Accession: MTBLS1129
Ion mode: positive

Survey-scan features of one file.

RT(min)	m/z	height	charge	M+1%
0.33	388.860	3.4e3	-	-
0.33	850.893	3.0e3	-	-
0.33	492.886	2.9e3	-	-
0.33	560.877	2.6e3	-	-
0.33	496.811	1.8e4	-	-
0.33	510.788	1.7e4	-	-
0.33	782.737	1.6e4	-	-
0.33	412.850	1.5e4	-	-
0.33	582.867	1.5e4	-	-
0.33	646.764	1.5e4	-	-
0.33	106.950	1.5e4	-	-
0.33	902.741	1.4e4	-	-
0.33	714.748	1.4e4	-	-
0.33	219.083	1.2e4	-	-
0.33	374.975	1.2e4	-	-
0.33	430.918	9.9e3	-	-
0.33	358.836	9.4e3	-	-
0.33	632.790	9.1e3	-	-
0.33	564.797	8.8e3	-	-
0.33	428.822	8.2e3	-	-
0.33	594.914	7.3e3	-	-
0.33	387.008	5.9e3	-	-
0.33	292.846	5.6e3	-	-
0.33	351.991	5.1e3	-	-
0.33	371.033	4.9e3	-	-
0.34	231.988	1.6e4	-	-
0.34	234.075	1.1e4	-	-
0.34	197.101	3.0e3	-	-
0.34	203.933	1.4e4	-	-
0.34	291.978	1.4e4	-	-
0.34	196.877	1.2e4	-	-
0.34	212.853	7.8e3	-	-
0.34	213.076	4.2e3	-	-
0.35	281.096	9.6e3	-	-
0.35	180.904	8.2e3	-	-
0.35	443.064	7.6e3	-	-
0.35	164.928	3.9e3	-	-
0.35	187.958	2.4e3	-	-
0.35	369.027	1.8e4	-	-
0.35	353.053	1.8e4	-	-
